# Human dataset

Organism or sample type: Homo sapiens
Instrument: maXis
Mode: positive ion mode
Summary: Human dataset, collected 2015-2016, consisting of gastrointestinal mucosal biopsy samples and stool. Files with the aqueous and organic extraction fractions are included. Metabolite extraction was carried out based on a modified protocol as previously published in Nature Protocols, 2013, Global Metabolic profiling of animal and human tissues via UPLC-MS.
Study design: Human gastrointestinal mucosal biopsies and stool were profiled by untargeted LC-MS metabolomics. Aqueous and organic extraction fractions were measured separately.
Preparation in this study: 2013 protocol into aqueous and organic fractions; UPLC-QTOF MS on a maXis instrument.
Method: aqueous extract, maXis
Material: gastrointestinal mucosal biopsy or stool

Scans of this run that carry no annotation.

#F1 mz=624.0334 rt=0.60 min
strong (>30%): 622.0286
medium (5-30%): 477.9883 540.0046
weak (<5%): 393.9693 413.9757 455.9865 475.9932 558.0145

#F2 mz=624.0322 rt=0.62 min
strong (>30%): 622.0286
medium (5-30%): 540.0043
weak (<5%): 393.9699 413.9751 455.9868 475.9931 477.9883 541.0076 558.0143 624.0330

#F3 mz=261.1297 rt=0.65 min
strong (>30%): 261.1291
medium (5-30%): 90.9038 97.0775 102.0546 103.0924 108.0117 128.0425 130.0636 132.1027 136.0592 140.9482 152.0740 155.9692 158.1189 158.9222 172.1102 186.0866 190.9665 196.9430 197.1241 211.1565 213.8526 216.1259 221.0631 227.8651 238.1502 241.1689 249.8739

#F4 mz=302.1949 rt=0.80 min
strong (>30%): 185.0800 186.0901 221.0569
medium (5-30%): 68.9764 102.0910 107.0609 108.0667 109.0730 113.0859 116.0496 128.1047 136.0729 142.0287 150.9656 156.0262 158.0729 159.0726 164.1160 175.1221 184.0745 187.0939 219.8914 220.0455 222.9237 223.0538 246.1799 260.9762 302.1930

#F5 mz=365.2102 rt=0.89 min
strong (>30%): 129.1014 141.1017 157.0970 167.0787 185.1645 238.1165 262.1377 284.1188 333.1744
medium (5-30%): 121.0147 124.0767 130.0853 136.0777 147.1120 152.0543 158.1088 169.0969 185.0916 186.1641 187.0721 195.0771 201.1184 209.0869 226.1208 244.1303 262.1829 272.9695 302.1279

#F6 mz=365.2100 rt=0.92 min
strong (>30%): 121.0108 129.1008 130.0855 141.1017 147.1127 157.0961 185.1638 262.1389 284.1230 333.1722
medium (5-30%): 95.9682 129.8687 155.0743 159.0768 167.0808 169.0977 173.0136 185.0910 188.0696 210.0978 226.1165 227.1303 228.1319 238.1196 239.1163 245.1088 263.1382 293.0945

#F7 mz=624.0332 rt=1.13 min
strong (>30%): 622.0288
medium (5-30%): 540.0043
weak (<5%): 393.9681 413.9757 415.9727 455.9845 475.9907 477.9867 558.0156 624.0319

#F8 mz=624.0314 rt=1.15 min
strong (>30%): 622.0289
medium (5-30%): 540.0045
weak (<5%): 393.9696 413.9752 455.9867 475.9924 477.9885 558.0151 624.0317

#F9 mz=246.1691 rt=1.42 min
strong (>30%): 118.0636 143.0725 144.0791 146.0596 188.0695
medium (5-30%): 65.0600 87.9340 111.0552 112.0524 114.0390 115.0517 118.0366 120.9897 132.0980 133.0800 138.0931 142.0662 144.0997 145.0644 145.9018 147.0627 155.0594 170.0618 171.0590 174.0479 176.9286 189.0748 196.9234

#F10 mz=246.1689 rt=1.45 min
strong (>30%): 118.0640 144.0803 146.0595 188.0698
medium (5-30%): 56.9685 89.0034 99.0637 115.0530 116.0619 117.0613 119.0679 120.0775 136.9323 137.0696 142.0633 142.9670 143.0720 145.0866 147.0626 147.0903 161.0593 170.0599 171.0642 178.9251 180.9168 185.9591 189.0728 198.9817

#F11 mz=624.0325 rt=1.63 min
strong (>30%): 622.0287
medium (5-30%): 540.0042
weak (<5%): 393.9693 455.9866 475.9918 477.9877 558.0156 624.0305

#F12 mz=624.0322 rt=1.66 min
strong (>30%): 622.0294
medium (5-30%): 477.9873 540.0049
weak (<5%): 393.9694 413.9750 455.9868 475.9935 558.0153 624.0314

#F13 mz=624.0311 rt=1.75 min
strong (>30%): 622.0285
medium (5-30%): 540.0049
weak (<5%): 331.9532 393.9691 415.9699 455.9854 475.9915 477.9879 558.0139

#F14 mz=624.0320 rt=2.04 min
strong (>30%): 622.0292
medium (5-30%): 477.9875 540.0041
weak (<5%): 393.9690 413.9750 455.9867 475.9923 558.0147 624.0334

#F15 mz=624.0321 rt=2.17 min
strong (>30%): 622.0287
medium (5-30%): 540.0050
weak (<5%): 393.9697 415.9710 455.9855 475.9926 477.9882 558.0140 624.0308

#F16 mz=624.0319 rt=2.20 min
strong (>30%): 622.0288
medium (5-30%): 477.9878 540.0048
weak (<5%): 393.9694 415.9711 455.9854 475.9920 558.0150

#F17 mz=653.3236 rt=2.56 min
strong (>30%): 653.3239
medium (5-30%): 120.0831 126.0552 129.1042 136.0609 159.0726 179.0130 185.0923 187.0695 188.0714 211.0856 241.1400 242.1241 259.1129 284.1460 301.1634 312.0467 316.8722 336.1343 378.1700 380.1849 390.9416 434.6517 471.8285 526.5718 622.0200 635.2882 636.5865

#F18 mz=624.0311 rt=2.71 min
strong (>30%): 622.0287
medium (5-30%): 540.0047
weak (<5%): 393.9698 415.9707 455.9865 475.9915 477.9887 558.0140 624.0306

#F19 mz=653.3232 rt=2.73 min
strong (>30%): 653.3225
medium (5-30%): 120.0795 136.0603 158.0896 175.1177 231.1169 259.1081 259.1407 332.1547 360.1563 360.1857 609.2947
weak (<5%): 53.0792 112.0461 116.0717 199.1066 207.1072 229.1026 232.1151 249.1214 255.1473 260.1058 276.1643 277.1165 350.1644 380.8358 516.5573 636.3171

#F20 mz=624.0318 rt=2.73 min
strong (>30%): 622.0287
medium (5-30%): 540.0050
weak (<5%): 393.9683 415.9705 455.9846 475.9926 477.9880 558.0148 624.0309

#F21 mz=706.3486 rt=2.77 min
strong (>30%): 102.0530 216.0979 372.1966 590.2938 622.0335
medium (5-30%): 105.0628 110.0812 129.1051 144.0709 172.0710 213.0875 233.1207 266.2073 281.1315 292.0981 324.1128 344.1536 363.1181 404.2503 404.7620 447.2651 510.7190 520.1416 535.2805 575.2876 576.2982 643.7752 644.0059

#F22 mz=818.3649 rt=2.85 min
strong (>30%): 818.3602
medium (5-30%): 112.0861 136.0718 142.9755 152.0583 158.0888 175.1226 214.1084 224.1131 226.1128 251.0976 306.0433 321.1685 402.0831 408.1835 422.7944 462.1162 504.1861 592.1286 626.6849 639.9608 645.1153 646.1507 652.0454 668.8515 719.7152 796.2741 812.0173

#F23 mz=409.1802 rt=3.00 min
strong (>30%): 127.0857 129.1000 155.0824 409.1792
medium (5-30%): 106.0888 109.0769 116.0731 120.0817 130.0816 131.0811 141.0670 143.1205 145.1034 147.1101 158.0912 159.1177 169.0704 175.1184 176.1231 201.1201 240.1653 253.1080 255.0820 267.2982 315.0348 325.1786 330.1497 354.2191

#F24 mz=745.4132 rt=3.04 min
strong (>30%): 745.4218
medium (5-30%): 49.9929 115.0837 124.0369 136.0764 141.0662 166.1031 167.0883 187.9296 225.1198 249.1266 251.0890 253.1639 297.1580 339.1968 382.2106 383.2061 399.2311 400.2483 484.2183 565.1533 586.6130 616.4761 617.3659 618.3481 640.9267 662.2927 723.9769

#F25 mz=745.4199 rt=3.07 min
strong (>30%): 745.4199
medium (5-30%): 97.0188 171.0530 224.0939 226.0830 226.1338 240.1376 248.1221 250.1410 253.1641 260.1662 272.1337 311.2115 412.7271 454.6563 456.2344 470.3400 486.9604 498.2987 508.2829 599.3528 617.7798 641.8077 665.9913 669.2938 678.3077 701.4058 729.3890

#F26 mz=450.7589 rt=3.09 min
strong (>30%): 110.0684 120.0810 129.1019 136.0745 425.2452 442.2756
medium (5-30%): 113.0732 114.9643 130.1089 135.9363 173.9928 175.0432 175.1116 183.1513 199.1072 201.1229 212.1439 215.1115 215.9885 226.1151 244.0916 244.1227 258.1124 270.1709 283.1348 308.1935 326.1600 414.2265

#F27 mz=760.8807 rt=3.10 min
strong (>30%): 169.0958 240.1325 342.1284 413.1646 541.2958
medium (5-30%): 129.0989 141.1004 185.0871 195.0775 212.1345 213.0864 241.0817 311.1719 316.1104 324.1173 332.1450 337.1836 343.1350 360.1387 380.2263 414.1682 431.1722 444.2492 479.2632 542.3008 545.8009 551.2990 647.3466

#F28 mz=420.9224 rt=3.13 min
strong (>30%): 129.1013 173.1268
medium (5-30%): 95.0649 110.0702 120.0806 125.0707 141.1017 174.1317 185.0907 187.1398 198.1242 202.1134 209.0936 210.8604 226.1546 248.1604 299.9194 332.2133 337.1923 339.1956 340.1898 352.1497 357.2058 358.2123 359.1946 375.2071 382.2418 391.1996

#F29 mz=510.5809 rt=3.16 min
strong (>30%): 102.0539 110.0694 136.0748 173.0908 175.1168 181.1082 266.1246 304.1597 337.1969 488.2772
medium (5-30%): 111.0715 127.0816 129.0643 129.1016 157.1321 158.1335 201.0864 228.1313 248.1163 258.1566 269.1188 279.0944 283.1616 325.2051 417.2433 441.1962 489.2869 493.2583

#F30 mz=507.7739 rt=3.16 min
strong (>30%): 110.0699 129.0639 136.0752 157.1318 172.0717 173.0907 175.1189 176.1220 181.1054 185.1267 201.0876 209.1019 227.1023 262.1364 271.1729 304.1616 337.1946 417.2412 436.2240 488.2800
medium (5-30%): 119.0490 155.0810 166.0662 183.1140 215.1367 230.1071 266.1277 269.1225
